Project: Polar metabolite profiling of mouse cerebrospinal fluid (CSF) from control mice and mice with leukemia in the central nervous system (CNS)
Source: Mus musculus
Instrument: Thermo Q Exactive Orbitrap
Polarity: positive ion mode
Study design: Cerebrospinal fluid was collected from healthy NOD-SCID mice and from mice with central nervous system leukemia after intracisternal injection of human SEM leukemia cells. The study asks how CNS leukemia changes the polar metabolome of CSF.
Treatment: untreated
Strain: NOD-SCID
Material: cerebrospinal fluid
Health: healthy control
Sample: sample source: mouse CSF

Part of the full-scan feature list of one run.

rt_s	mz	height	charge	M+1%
688	328.066	2.9e5	-	-
688	325.076	2.9e5	-	-
688	243.049	2.9e5	-	-
688	127.039	2.7e5	-	-
688	289.054	2.4e5	-	-
688	205.154	2.3e5	-	-
688	618.047	2.2e5	-	-
688	205.082	2.1e5	-	-
690	362.070	3.2e5	-	-
690	414.102	2.1e5	-	-
691	264.071	1.9e6	1	9
691	242.641	4.1e5	-	-
691	181.008	2.3e5	-	-
693	160.060	8.5e5	-	-
693	229.045	5.5e5	-	-
693	478.118	3.0e5	-	-
693	355.097	2.3e5	-	-
693	189.050	2.2e5	-	-
693	207.061	2.2e5	-	-
693	218.102	2.2e5	-	-
693	452.102	2.1e5	-	-
693	351.045	2.0e5	-	-
693	176.082	1.9e5	-	-
694	411.123	1.2e6	1	14
694	336.139	4.9e5	-	-
694	192.123	3.3e5	-	-
694	187.144	3.2e5	-	-
694	267.060	2.8e5	-	-
694	421.107	2.7e5	-	-
694	367.134	2.6e5	-	-
694	217.045	2.6e5	-	-
694	245.149	2.2e5	-	-
696	235.092	2.9e5	-	-
698	172.060	1.6e6	-	-
698	304.161	1.0e6	-	-
698	276.155	5.0e5	-	-
698	337.123	3.7e5	-	-
698	386.128	3.6e5	-	-
698	358.097	3.5e5	-	-
698	361.087	3.1e5	-	-
698	275.159	2.7e5	-	-
698	410.092	2.0e5	-	-
698	250.055	1.8e5	-	-
698	207.097	1.8e5	-	-
699	218.149	1.8e5	-	-
701	429.113	2.5e5	-	-
701	298.187	2.4e5	-	-
704	346.087	3.1e5	-	-
704	434.091	3.0e5	-	-
706	214.034	2.3e5	-	-
706	289.066	2.3e5	-	-
706	386.070	2.0e5	-	-
706	353.081	1.8e5	-	-
707	190.034	5.3e5	-	-
707	225.071	4.5e5	-	-
707	383.092	4.0e5	-	-
707	446.092	3.4e5	-	-
707	260.039	3.2e5	-	-
707	274.066	3.0e5	-	-
707	469.128	2.1e5	-	-
707	268.066	2.1e5	-	-
709	247.044	2.4e6	1	11
709	216.050	1.0e6	-	-
709	271.055	6.5e5	-	-
709	287.037	4.5e5	-	-
709	356.081	4.2e5	-	-
709	229.034	3.7e5	-	-
709	445.039	2.7e5	-	-
709	375.054	2.2e5	-	-
709	321.034	2.0e5	-	-
709	172.024	1.9e5	-	-
710	322.076	1.3e6	-	-
710	282.081	8.6e5	-	-
710	443.051	7.3e5	1	28
710	323.045	3.0e5	-	-
710	359.059	2.4e5	-	-
710	238.038	2.4e5	-	-
710	465.033	2.4e5	-	-
710	313.066	2.1e5	-	-
712	132.077	1.5e6	-	-
712	165.087	1.2e6	-	-
712	231.097	9.8e5	-	-
712	249.108	7.8e5	-	-
712	160.181	7.0e5	-	-
712	171.028	6.7e5	-	-
712	247.092	6.6e5	-	-
712	384.113	6.6e5	-	-
712	393.113	5.3e5	-	-
712	309.128	5.3e5	-	-
712	274.040	3.4e5	-	-
712	263.123	3.2e5	-	-
712	315.066	3.1e5	-	-
712	405.065	2.1e5	-	-
712	217.081	1.9e5	-	-
714	366.066	2.1e6	1	12
714	307.076	1.8e6	1	12
714	166.064	5.1e5	-	-
714	82.014	3.7e5	-	-
714	196.025	3.5e5	-	-
714	252.107	3.0e5	-	-
714	212.103	2.0e5	-	-
715	236.051	9.5e5	-	-
715	124.041	5.6e5	-	-
715	211.002	5.0e5	-	-
715	197.022	4.3e5	-	-
715	334.233	3.1e5	-	-
715	141.051	3.1e5	-	-
715	252.028	2.5e5	-	-
715	334.087	2.4e5	-	-
715	388.047	1.9e5	-	-
715	236.102	1.9e5	-	-
715	276.683	1.8e5	-	-
717	253.102	1.9e6	1	11
717	383.128	4.9e5	-	-
717	259.128	3.4e5	-	-
717	355.097	2.5e5	-	-
717	470.149	2.3e5	-	-
717	375.102	2.1e5	-	-
717	228.105	1.8e5	-	-
718	244.045	8.0e5	-	-
718	289.102	4.8e5	-	-
718	382.133	4.1e5	-	-
718	613.157	3.7e5	-	-
720	619.165	8.5e5	1	19
720	164.103	7.1e5	-	-
722	88.076	2.5e6	-	-
722	375.223	1.4e6	1	16
722	100.087	1.3e6	-	-
722	255.097	4.1e5	-	-
722	74.099	2.6e5	-	-
722	264.053	2.5e5	-	-
722	163.050	1.8e5	-	-
723	188.115	1.1e6	2	19
723	387.054	2.8e5	-	-
723	409.097	2.1e5	-	-
723	391.086	2.0e5	-	-
725	277.066	2.2e5	-	-
726	369.249	8.7e5	-	-
726	185.128	2.2e5	-	-
726	504.097	2.0e5	-	-
728	340.123	1.0e6	1	11
728	201.039	7.0e5	-	-
728	369.081	2.4e5	-	-
728	279.070	2.1e5	-	-
728	289.055	2.0e5	-	-
730	191.139	2.2e6	-	-
730	256.030	8.6e5	-	-
730	353.997	2.8e5	-	-
730	244.023	1.8e5	-	-
731	297.056	1.3e6	1	17
733	280.066	3.8e5	-	-
735	382.097	4.1e5	-	-
735	140.126	3.4e5	-	-
735	268.102	3.0e5	-	-
735	192.142	2.3e5	-	-
735	379.134	2.2e5	-	-
735	470.113	1.8e5	-	-
735	499.071	1.8e5	-	-
735	496.129	1.8e5	-	-
736	144.138	4.8e5	-	-
736	295.058	3.8e5	-	-
736	357.249	3.7e5	-	-
736	185.184	2.1e5	-	-
738	116.070	8.2e5	-	-
738	368.081	4.3e5	-	-
738	175.107	3.4e5	-	-
739	133.097	5.9e5	-	-
739	350.071	3.3e5	-	-
739	189.134	2.7e5	-	-
739	115.086	2.6e5	-	-
739	218.149	2.2e5	-	-
741	203.102	2.1e6	1	8
741	231.097	7.3e5	-	-
741	249.107	6.7e5	-	-
741	257.112	2.3e5	-	-
741	221.110	1.8e5	-	-
744	409.144	9.7e5	1	15
746	250.055	2.5e6	1	11
746	364.086	2.2e6	1	15
746	269.061	9.3e5	-	-
746	386.068	5.9e5	1	15
746	285.039	4.2e5	-	-
746	206.066	3.7e5	-	-
746	363.065	2.2e5	-	-
747	139.018	1.1e6	-	-
747	97.991	4.7e5	-	-
747	443.060	3.1e5	-	-
747	427.082	2.3e5	-	-
747	331.076	2.1e5	-	-
749	180.044	2.3e5	-	-
751	114.091	7.1e5	-	-
751	348.091	4.2e5	-	-
751	156.149	3.4e5	-	-
751	131.081	2.2e5	-	-
751	384.076	2.0e5	-	-
752	434.139	2.2e6	1	19
752	479.197	1.6e6	1	22
752	451.166	3.0e5	-	-
752	321.128	2.5e5	-	-
752	375.102	1.8e5	-	-
754	208.045	1.2e6	-	-
754	132.077	9.0e5	-	-
754	165.087	8.5e5	-	-
754	231.097	6.9e5	-	-
754	456.121	6.6e5	1	17
754	249.107	5.0e5	-	-
754	212.212	4.6e5	-	-
754	145.170	3.3e5	-	-
754	277.102	2.9e5	-	-
754	247.175	2.8e5	-	-
756	248.162	3.3e5	-	-
757	217.154	4.8e5	-	-
757	301.066	3.6e5	-	-
759	309.044	4.0e5	-	-
759	379.043	3.9e5	-	-
759	230.113	2.7e5	-	-
760	354.102	3.4e5	-	-
760	264.053	2.2e5	-	-
762	332.060	3.2e5	-	-
762	266.113	2.6e5	-	-
762	284.060	1.9e5	-	-
764	480.097	3.9e5	-	-
765	249.169	4.4e5	-	-
767	247.178	3.7e5	-	-
767	458.222	2.6e5	-	-
767	289.139	1.8e5	-	-
772	132.077	6.4e5	-	-
772	309.128	4.0e5	-	-
772	249.107	3.8e5	-	-
775	339.055	5.6e5	-	-
777	318.081	7.1e5	-	-
777	384.113	5.7e5	-	-
777	361.037	2.1e5	-	-
777	277.055	1.9e5	-	-
778	279.154	9.0e5	1	13
778	330.081	3.6e5	-	-
783	408.113	1.8e5	-	-
790	189.087	9.8e5	1	8
793	84.081	1.2e6	1	8
793	129.102	9.2e5	-	-
793	270.148	5.8e5	-	-
793	358.200	3.9e5	-	-
793	154.123	2.9e5	-	-
793	191.102	2.4e5	-	-
794	137.103	2.6e6	-	-
794	130.050	1.0e6	-	-
794	249.107	5.7e5	-	-
794	132.077	5.0e5	-	-
794	231.097	4.2e5	-	-
794	309.128	3.8e5	-	-
794	219.097	3.7e5	-	-
794	263.123	2.9e5	-	-
794	148.110	2.6e5	-	-
794	247.151	2.1e5	-	-
794	74.094	1.8e5	-	-
796	83.060	2.6e6	-	-
796	173.128	2.7e5	-	-
798	163.071	1.1e6	1	8
799	128.070	1.2e6	1	8
804	132.077	3.6e5	-	-
806	413.154	5.3e5	1	23
806	339.055	2.8e5	-	-
806	366.065	2.8e5	-	-
806	385.123	2.3e5	-	-
807	186.123	2.0e5	-	-
811	186.196	5.5e5	-	-
811	243.097	2.2e5	-	-
812	88.076	2.3e6	-	-
812	114.111	5.6e5	-	-
812	116.107	5.4e5	-	-
812	175.110	4.4e5	-	-
812	175.107	2.0e5	-	-
817	407.092	2.1e5	-	-
819	175.111	8.5e5	-	-
819	70.065	3.7e5	-	-
819	175.058	2.9e5	-	-
819	175.131	1.9e5	-	-
819	219.108	1.8e5	-	-
822	176.116	1.8e6	1	8
822	158.092	1.2e6	1	7
822	130.097	1.0e6	-	-
822	116.070	7.2e5	-	-
822	197.101	5.5e5	-	-
822	386.206	2.2e5	-	-
822	138.105	2.1e5	-	-
822	167.103	2.1e5	-	-
822	185.134	2.0e5	-	-
822	122.084	1.9e5	-	-
822	142.122	1.9e5	-	-
824	143.154	1.5e6	-	-
824	184.124	1.5e6	-	-
824	184.130	4.5e5	-	-
824	117.138	3.3e5	-	-
824	175.182	3.0e5	-	-
825	185.118	2.0e5	-	-
827	83.060	2.4e6	-	-
833	226.080	2.2e5	-	-
841	189.134	6.3e5	-	-
846	132.077	3.2e5	-	-
846	221.110	3.0e5	-	-
846	231.097	2.7e5	-	-
850	184.181	1.8e6	-	-
850	141.138	1.4e6	-	-
850	158.165	1.1e6	-	-
850	157.133	9.5e5	-	-
850	182.165	7.1e5	1	12
850	172.116	3.0e5	-	-
850	285.199	2.5e5	-	-
850	161.092	2.0e5	-	-
851	431.383	2.4e5	-	-
851	187.180	1.8e5	-	-
854	185.164	1.9e5	-	-
863	205.082	6.4e5	-	-
867	236.123	2.7e5	-	-
869	428.274	5.4e5	1	27
872	88.076	2.7e6	-	-
872	284.196	1.4e6	-	-
872	96.081	4.8e5	-	-
872	217.191	2.4e5	-	-
879	119.089	3.0e5	-	-
880	228.195	4.8e5	-	-
880	436.341	4.7e5	-	-
880	132.077	2.3e5	-	-
884	119.081	5.4e5	-	-
905	159.149	1.3e6	-	-
905	116.126	3.0e5	-	-
906	102.055	2.0e6	-	-
906	87.092	1.3e6	-	-
910	189.087	3.7e5	-	-
915	207.097	8.8e5	1	9
921	257.932	2.8e5	-	-
924	203.102	7.6e5	-	-
924	132.077	4.6e5	-	-
924	249.108	2.9e5	-	-
924	219.097	2.6e5	-	-
924	231.097	2.2e5	-	-
933	83.060	1.9e6	-	-
936	206.113	1.3e6	1	8
941	111.091	2.7e6	-	-
947	72.081	1.3e6	-	-
947	239.138	1.0e6	-	-
947	162.087	7.0e5	-	-
949	236.123	7.0e5	1	10
949	276.195	6.2e5	-	-
949	144.077	3.6e5	-	-
949	117.066	2.9e5	-	-
949	241.154	2.3e5	-	-
949	131.118	1.9e5	-	-
950	126.066	2.6e5	-	-
950	177.106	1.9e5	-	-
957	176.103	2.5e6	-	-
957	147.076	8.8e5	-	-
957	197.017	2.3e5	-	-
965	339.263	3.5e5	-	-
967	177.087	5.1e5	-	-
970	75.055	6.0e5	-	-
975	194.084	7.3e5	-	-
975	143.039	6.7e5	-	-
977	163.071	1.1e6	-	-
980	105.066	4.1e5	-	-
985	392.287	4.1e5	-	-
985	354.987	2.1e5	-	-
985	119.039	2.0e5	-	-
988	164.103	1.6e6	-	-
988	83.060	1.5e6	-	-
988	141.138	1.1e6	-	-
996	172.133	9.5e5	-	-
998	202.180	4.6e5	-	-
1001	105.066	1.9e6	1	4
1001	83.060	1.7e6	-	-
1001	132.102	3.4e5	-	-
1003	111.091	2.6e6	-	-
1003	112.087	3.2e5	-	-
1007	89.107	3.4e5	-	-
1009	203.102	7.5e5	-	-
1009	185.127	1.9e5	-	-
1014	135.076	2.5e6	-	-
1014	146.165	4.9e5	-	-
1014	250.050	2.9e5	-	-
1016	83.060	1.5e6	-	-
1016	203.223	1.5e6	1	10
1016	202.068	2.6e5	-	-
1017	130.957	6.6e5	-	-
1017	144.065	6.2e5	-	-
1017	144.927	4.8e5	-	-
1017	140.971	3.0e5	-	-
1019	194.115	2.4e5	-	-
1020	234.076	2.6e6	1	9
1020	181.008	3.8e5	-	-
1020	180.964	3.3e5	-	-
1020	186.944	2.7e5	-	-
1020	226.936	2.4e5	-	-
1022	212.032	1.2e6	-	-
1022	166.975	3.1e5	-	-
1022	283.957	2.9e5	-	-
1022	172.979	2.9e5	-	-
1022	261.120	2.3e5	-	-
1022	358.880	2.0e5	-	-
1022	202.921	1.9e5	-	-
1024	294.872	5.0e5	-	-
